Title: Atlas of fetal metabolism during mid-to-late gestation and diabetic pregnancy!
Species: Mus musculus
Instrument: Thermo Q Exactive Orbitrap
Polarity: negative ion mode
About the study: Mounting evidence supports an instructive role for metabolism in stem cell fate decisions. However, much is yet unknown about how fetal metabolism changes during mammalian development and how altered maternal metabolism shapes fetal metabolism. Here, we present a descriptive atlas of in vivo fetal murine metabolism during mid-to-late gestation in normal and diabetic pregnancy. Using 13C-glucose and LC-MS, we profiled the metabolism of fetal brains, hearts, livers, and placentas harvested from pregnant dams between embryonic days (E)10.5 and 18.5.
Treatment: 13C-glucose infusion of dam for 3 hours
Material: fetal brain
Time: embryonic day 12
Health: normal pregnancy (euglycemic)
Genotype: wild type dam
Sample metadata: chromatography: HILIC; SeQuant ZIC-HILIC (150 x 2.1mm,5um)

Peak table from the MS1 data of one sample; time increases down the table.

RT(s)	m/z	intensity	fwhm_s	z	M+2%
1113	312.8736	4.8e4	14	-	-
1113	328.8859	4.6e4	17	-	-
1113	372.8756	4.0e4	14	-	-
1113	293.8970	3.6e4	14	-	-
1116	288.8940	2.1e5	20	-	-
1116	178.9322	1.3e5	30	-	-
1116	253.9045	3.6e4	14	-	-
1116	282.9013	3.0e4	17	-	-
1116	204.8787	2.3e4	14	-	-
1116	146.9847	2.2e4	24	-	-
1119	222.9222	1.3e5	41	-	-
1119	187.9325	1.1e5	30	-	-
1119	488.7790	9.0e4	14	-	-
1119	548.7426	7.5e4	13	-	-
1119	328.8472	6.7e4	17	-	-
1119	388.8497	6.0e4	17	-	-
1119	266.9122	5.2e4	20	-	-
1119	184.9864	3.1e4	227	-	-
1119	158.1249	2.7e4	58	-	-
1119	344.8600	2.6e4	14	-	-
1123	382.8158	2.1e5	20	-	-
1123	464.7606	1.6e5	24	-	-
1123	244.9301	9.8e4	34	-	-
1123	564.7164	6.8e4	24	-	-
1123	426.8053	6.7e4	20	-	-
1123	216.9291	6.0e4	45	-	-
1123	466.7587	5.3e4	20	-	-
1123	138.9229	5.3e4	17	-	-
1123	602.6720	4.9e4	31	-	-
1123	586.6978	4.8e4	17	-	-
1123	306.8656	4.5e4	24	-	-
1123	384.8136	4.1e4	17	-	-
1123	160.9393	4.0e4	34	-	-
1123	166.9344	2.8e4	34	-	-
1123	366.8676	2.4e4	24	-	-
1123	166.0643	2.1e4	123	-	-
1126	398.7894	2.0e5	27	-	-
1126	116.9527	1.5e5	34	-	-
1126	161.9556	1.4e5	34	-	-
1126	442.7793	1.3e5	27	-	-
1126	404.8234	1.3e5	30	-	-
1126	158.9483	7.2e4	34	-	-
1126	504.7787	4.9e4	27	-	-
1126	618.6458	4.6e4	45	-	-
1126	520.7256	3.9e4	27	-	-
1126	161.0015	3.2e4	45	-	-
1126	72.9846	3.0e4	45	-	-
1126	566.7144	2.8e4	24	-	-
1126	180.9503	2.7e4	30	-	-
1126	702.6267	2.5e4	48	-	-
1126	180.9868	1.8e4	17	-	-
1129	116.9423	2.2e5	13	-	-
1129	238.8961	1.8e5	27	-	-
1129	480.7346	1.8e5	34	-	-
1129	116.9621	1.7e5	38	-	-
1129	116.9907	1.0e5	27	-	-
1129	98.9467	7.5e4	13	-	-
1129	580.6906	6.7e4	41	-	-
1129	400.7875	6.1e4	27	-	-
1129	266.0091	5.9e4	90	-	-
1129	542.7348	5.8e4	31	-	-
1129	116.9511	5.3e4	34	-	-
1129	138.9211	4.9e4	41	-	-
1129	360.8339	4.7e4	24	-	-
1129	269.8786	4.4e4	27	-	-
1129	115.0148	3.7e4	38	-	-
1129	240.8942	3.2e4	24	-	-
1129	406.8214	3.1e4	20	-	-
1129	561.7116	2.7e4	24	-	-
1129	134.9236	2.4e4	62	-	-
1129	181.9455	2.0e4	20	-	-
1133	414.7633	2.3e5	27	-	-
1133	458.7532	2.1e5	34	-	-
1133	116.9542	2.1e5	34	-	-
1133	177.9296	2.1e5	27	-	-
1133	115.9737	1.9e5	34	-	-
1133	496.7084	1.8e5	45	-	-
1133	141.9717	1.8e5	34	-	-
1133	116.9239	1.7e5	21	-	-
1133	97.9820	1.5e5	34	-	-
1133	422.7952	1.2e5	24	-	-
1133	344.8211	1.2e5	30	-	-
1133	134.9683	1.1e5	38	-	-
1133	194.9474	1.0e5	69	-	-
1133	172.9154	9.6e4	97	-	-
1133	160.9694	9.5e4	27	-	-
1133	558.7083	9.3e4	41	1	37
1133	116.9659	9.2e4	31	-	-
1133	285.8524	9.1e4	27	-	-
1133	203.9066	7.8e4	31	-	-
1133	482.7327	7.3e4	27	-	-
1133	160.9417	7.0e4	20	-	-
1133	376.8076	7.0e4	24	-	-
1133	198.8712	6.9e4	27	-	-
1133	416.7611	6.6e4	34	-	-
1133	620.7084	6.5e4	48	-	-
1133	284.8839	6.2e4	31	-	-
1133	236.8179	6.0e4	24	-	-
1133	236.8984	5.9e4	24	-	-
1133	159.9634	5.8e4	27	-	-
1133	100.9628	5.8e4	34	-	-
1133	154.9342	5.6e4	24	-	-
1133	696.6195	5.5e4	48	-	-
1133	97.9632	5.2e4	34	-	-
1133	150.9576	5.1e4	72	-	-
1133	642.6902	5.0e4	41	-	-
1133	598.6628	4.7e4	48	-	-
1133	392.7818	4.4e4	24	-	-
1133	196.9242	4.3e4	27	-	-
1133	138.9340	4.2e4	24	-	-
1133	163.9349	4.2e4	34	-	-
1133	680.6461	4.1e4	41	-	-
1133	444.7769	4.0e4	27	-	-
1133	634.6192	3.9e4	52	-	-
1133	179.9277	3.9e4	20	-	-
1133	622.7067	3.9e4	24	-	-
1133	141.9529	3.8e4	31	-	-
1133	298.8745	3.7e4	41	-	-
1133	243.9790	3.6e4	334	-	-
1133	158.9099	3.6e4	24	-	-
1133	401.7816	3.4e4	24	-	-
1133	198.9225	3.2e4	21	-	-
1133	160.9337	3.2e4	20	-	-
1133	718.6007	3.1e4	45	-	-
1133	384.8396	3.1e4	24	-	-
1133	536.7003	3.1e4	45	-	-
1133	219.8805	3.0e4	24	-	-
1133	287.8506	3.0e4	20	-	-
1133	182.9018	2.9e4	27	-	-
1133	184.9511	2.7e4	103	-	-
1133	139.9914	2.6e4	27	-	-
1133	138.9353	2.5e4	20	-	-
1133	182.9212	2.5e4	30	-	-
1133	740.5823	2.5e4	21	-	-
1133	362.8580	2.5e4	14	-	-
1133	127.0494	2.2e4	34	-	-
1133	385.8074	2.0e4	24	-	-
1133	756.5564	2.0e4	55	-	-
1133	363.8263	1.9e4	20	-	-
1133	509.7293	1.9e4	45	-	-
1136	242.8934	1.6e5	27	-	-
1136	520.7525	1.5e5	24	-	-
1136	376.7690	1.5e5	24	-	-
1136	256.8684	1.4e5	24	-	-
1136	474.7269	1.4e5	55	-	-
1136	536.7264	1.4e5	55	-	-
1136	382.8416	1.3e5	31	-	-
1136	240.8558	1.3e5	24	-	-
1136	360.8598	1.1e5	27	-	-
1136	400.8130	1.0e5	20	-	-
1136	430.7371	8.4e4	55	-	-
1136	174.9222	8.4e4	27	-	-
1136	460.7511	8.2e4	27	-	-
1136	596.6642	8.1e4	52	-	-
1136	301.8262	8.0e4	24	-	-
1136	538.7247	8.0e4	27	-	-
1136	498.7067	8.0e4	41	-	-
1136	159.0046	6.8e4	38	-	-
1136	72.9624	6.8e4	14	-	-
1136	658.6644	6.6e4	58	1	54
1136	476.7249	6.4e4	55	-	-
1136	498.7711	5.6e4	24	-	-
1136	182.8975	5.4e4	65	-	-
1136	340.8111	5.1e4	24	-	-
1136	72.9516	4.9e4	27	-	-
1136	432.7347	4.9e4	31	-	-
1136	179.9089	4.7e4	27	-	-
1136	514.6801	4.5e4	58	-	-
1136	176.9371	4.4e4	45	-	-
1136	114.9785	3.9e4	31	-	-
1136	582.6881	3.7e4	34	-	-
1136	220.8518	3.7e4	27	-	-
1136	576.6802	3.6e4	55	-	-
1136	698.6177	3.4e4	21	-	-
1136	224.8817	3.3e4	27	-	-
1136	138.9896	3.2e4	24	-	-
1136	280.8483	3.2e4	27	-	-
1136	638.6806	2.7e4	58	-	-
1136	296.8219	2.6e4	14	-	-
1136	150.9452	2.6e4	41	-	-
1136	197.9194	2.6e4	14	-	-
1136	244.8915	2.5e4	20	-	-
1136	604.7346	2.4e4	24	-	-
1136	303.8243	2.4e4	21	-	-
1136	138.8960	2.4e4	27	-	-
1136	552.6736	2.4e4	52	-	-
1136	210.8801	2.2e4	17	-	-
1136	118.9699	2.2e4	45	-	-
1136	601.6969	2.0e4	31	-	-
1136	678.6383	1.9e4	41	-	-
1140	116.9612	1.2e5	34	-	-
1140	160.9244	1.0e5	20	-	-
1140	232.9035	8.6e4	72	-	-
1140	116.9751	8.2e4	21	-	-
1140	198.8738	7.6e4	35	-	-
1140	512.6822	7.4e4	58	-	-
1140	636.6826	5.9e4	55	-	-
1140	236.8208	5.9e4	24	-	-
1140	202.9162	5.8e4	65	-	-
1140	574.6822	5.7e4	55	-	-
1140	522.7509	5.5e4	34	-	-
1140	198.9111	5.5e4	27	-	-
1140	160.9531	5.4e4	38	-	-
1140	202.8997	4.7e4	27	-	-
1140	236.8695	4.6e4	24	-	-
1140	182.9087	4.2e4	31	-	-
1140	198.9312	4.2e4	14	-	-
1140	118.9999	3.9e4	34	-	-
1140	198.8295	3.9e4	27	-	-
1140	674.6374	3.8e4	58	-	-
1140	182.9962	3.6e4	32	-	-
1140	154.9206	3.5e4	17	-	-
1140	577.6854	3.5e4	38	-	-
1140	598.7264	3.1e4	31	-	-
1140	95.9737	2.9e4	31	-	-
1140	340.8279	2.7e4	69	-	-
1140	440.7674	2.7e4	21	-	-
1140	74.9723	2.5e4	38	-	-
1140	676.6354	2.5e4	55	-	-
1140	517.7161	2.5e4	41	-	-
1140	628.6628	2.5e4	24	-	-
1140	139.9555	2.5e4	38	-	-
1140	636.6181	2.5e4	24	-	-
1140	154.9650	2.5e4	27	-	-
1140	362.7934	2.3e4	28	-	-
1140	160.9758	2.3e4	31	-	-
1140	834.5313	2.3e4	21	-	-
1140	118.9417	2.2e4	31	-	-
1143	116.9917	1.5e5	28	-	-
1143	116.9250	1.3e5	24	-	-
1143	72.9611	9.8e4	28	-	-
1143	160.9266	7.5e4	31	-	-
1143	198.8939	4.2e4	31	-	-
1143	116.9397	3.9e4	69	-	-
1143	198.9792	3.3e4	21	-	-
1143	130.9733	3.3e4	41	-	-
1143	238.8832	2.6e4	69	-	-
1143	222.0191	2.4e4	93	-	-
1143	608.6863	2.1e4	42	-	-
1143	500.7433	2.0e4	31	-	-
1143	796.5756	1.9e4	45	-	-
1147	182.9369	9.1e4	45	-	-
1147	156.9377	7.2e4	93	-	-
1147	160.9717	4.6e4	28	-	-
1147	198.9366	3.2e4	28	-	-
1147	780.6006	2.6e4	31	-	-
1147	818.5560	2.5e4	38	-	-
1147	497.7398	1.9e4	42	-	-
1147	94.9686	1.8e4	120	-	-
1150	72.9704	2.8e4	38	-	-
1150	578.6833	2.2e4	28	-	-
1150	516.7169	2.0e4	49	-	-
1150	669.6541	1.4e4	21	-	-
1154	627.6628	2.6e4	35	-	-
1154	182.8945	2.2e4	24	-	-
1154	856.5112	1.7e4	31	-	-
1154	872.4856	1.6e4	38	-	-
1157	614.6360	2.2e4	42	-	-
1157	619.6757	1.6e4	17	-	-
1168	182.9903	8.1e4	80	-	-
1168	612.6374	3.5e4	55	-	-
1168	514.7072	1.1e4	24	-	-
1171	182.9492	2.0e4	122	-	-
1171	396.7937	2.0e4	48	-	-
1171	72.9517	1.9e4	38	-	-
1171	125.9580	1.7e4	52	-	-
1171	178.9015	1.5e4	191	-	-
1171	534.7075	1.2e4	28	-	-
1171	616.6726	1.2e4	24	-	-
1174	508.7136	1.2e4	31	-	-
1178	184.9511	2.2e4	69	-	-
1178	94.9687	1.8e4	34	-	-
1178	370.8029	1.6e4	38	-	-
1181	314.8492	3.5e4	72	-	-
1181	116.9260	2.9e4	31	-	-
1181	470.7583	1.2e4	38	-	-
1181	156.0107	1.1e4	408	-	-
1185	182.9546	6.3e4	59	-	-
1185	183.0289	4.8e4	24	-	-
1185	498.7340	1.6e4	38	-	-
1185	272.8362	1.5e4	35	-	-
1185	117.9530	1.4e4	38	-	-
1185	496.7520	1.3e4	31	-	-
1185	94.9543	1.1e4	150	-	-
1185	269.0531	1.1e4	35	-	-
1188	294.8498	2.0e4	41	-	-
1188	336.8072	1.6e4	38	-	-
1188	392.7723	1.4e4	24	-	-
1188	161.9429	1.4e4	24	-	-
1188	270.8472	1.3e4	17	-	-
1188	403.9201	1.1e4	24	-	-
1188	420.8124	1.1e4	14	-	-
1192	254.8613	4.2e4	55	-	-
1192	380.8203	1.9e4	52	-	-
1192	266.8913	1.8e4	28	-	-
1192	442.7664	1.3e4	24	-	-
1192	324.8543	1.3e4	31	-	-
1192	474.7727	1.1e4	28	-	-
1192	482.7592	1.1e4	21	-	-
1195	360.8232	2.5e4	42	-	-
1195	376.7978	2.3e4	31	-	-
1195	354.8289	1.3e4	14	-	-
1195	256.8943	1.2e4	45	-	-
1199	326.8496	7.4e4	24	-	-
1199	210.9245	5.6e4	38	-	-
1199	278.8758	2.9e4	28	-	-
1199	448.7869	2.3e4	21	-	-
1199	222.9092	2.2e4	24	-	-
1199	206.9096	2.1e4	38	-	-
1199	320.8322	2.1e4	28	-	-
1199	364.8464	1.3e4	32	-	-
1199	458.7985	1.3e4	31	-	-
1199	338.8430	1.3e4	21	-	-
1199	192.9141	1.3e4	38	-	-
1199	386.8241	1.1e4	24	-	-
1199	426.8060	1.1e4	24	-	-
1199	332.8640	1.1e4	35	-	-
1202	270.8917	5.4e4	42	-	-
1202	216.9295	5.0e4	35	-	-
1202	282.9015	2.6e4	38	-	-
1202	250.9173	2.4e4	42	-	-
1202	432.8132	1.7e4	28	-	-
1202	306.0015	1.2e4	59	-	-
1202	426.7934	1.2e4	28	-	-
1202	343.9570	1.2e4	21	-	-
1202	178.9323	1.1e4	45	-	-
1202	408.8056	1.1e4	21	-	-
1206	238.8876	5.3e4	39	-	-
1206	366.8420	2.4e4	31	-	-
1206	344.8498	2.4e4	59	-	-
1206	287.9911	1.6e4	38	-	-
1206	174.9164	1.5e4	39	-	-
1206	304.8589	1.5e4	66	-	-
1206	240.9204	1.3e4	49	-	-
1206	196.9304	1.1e4	25	-	-
1206	328.8478	1.1e4	31	-	-
1209	244.9043	1.1e5	49	-	-
1209	310.8759	4.9e4	66	-	-
1209	288.8937	2.8e4	170	-	-
1209	370.8506	2.5e4	52	-	-
1209	330.8580	2.2e4	56	-	-
1209	292.8737	1.7e4	32	-	-
1209	310.8837	1.4e4	52	-	-
1209	322.8691	1.3e4	46	-	-
1209	393.9544	1.3e4	35	-	-
1213	350.8682	2.0e4	49	-	-
1213	327.9832	1.5e4	59	-	-
1213	352.8389	1.3e4	52	-	-
1213	240.8883	1.2e4	52	-	-
1220	182.9794	2.7e4	45	-	-
1220	392.8326	2.1e4	35	-	-
1220	182.9463	2.0e4	42	-	-
1220	78.9574	1.7e4	235	-	-
1220	300.9151	1.4e4	156	-	-
1223	235.9521	1.2e4	39	-	-
1223	416.8389	1.1e4	28	-	-
1230	182.9868	6.2e4	35	-	-
1230	276.8999	2.0e4	173	-	-
1230	316.8908	1.4e4	170	-	-
1234	105.9342	2.2e4	49	-	-
1241	182.9434	1.6e4	24	-	-
1241	224.9140	1.5e4	170	-	-
1241	118.0073	1.5e4	208	-	-
1241	288.8852	1.2e4	153	-	-
1247	182.9359	7.9e4	70	-	-
1247	376.8584	3.1e4	177	-	-
1247	94.9688	1.5e4	59	-	-
1247	96.9584	1.2e4	239	-	-
1247	300.9029	1.2e4	156	-	-
1247	320.8892	1.1e4	149	-	-
1251	178.9738	2.5e4	163	-	-
1251	266.9279	2.3e4	160	-	-
1255	140.9763	8.5e4	180	-	-
1255	103.9972	1.2e4	198	-	-
1258	134.9838	6.4e4	167	-	-
1262	234.9433	3.7e4	160	-	-
1262	256.9145	1.4e4	146	-	-
1265	355.8761	1.2e4	146	-	-
1269	176.9402	2.4e4	156	-	-
1269	184.9297	1.4e4	35	-	-
1269	156.9501	1.2e4	127	-	-
1272	183.0296	3.8e4	21	-	-
1272	118.9498	1.6e4	180	-	-
1275	182.8979	3.5e4	21	-	-
1275	158.9422	1.9e4	153	-	-
1282	294.9099	4.2e4	160	-	-
1282	251.9458	2.8e4	173	-	-
1282	336.8661	2.7e4	183	-	-
1282	160.9630	2.2e4	163	-	-
1282	260.9223	1.3e4	156	-	-
1286	182.9366	7.6e4	52	-	-
1289	171.9584	1.3e4	187	-	-
1289	165.9416	1.2e4	153	-	-
1289	232.9356	1.1e4	183	-	-
1293	200.9557	6.2e4	160	-	-
1296	255.9172	1.7e4	160	-	-
1296	234.9311	1.6e4	177	-	-
1300	354.8767	5.5e4	173	-	-
1303	254.9177	1.5e5	170	-	-
1303	183.0304	2.5e4	21	-	-
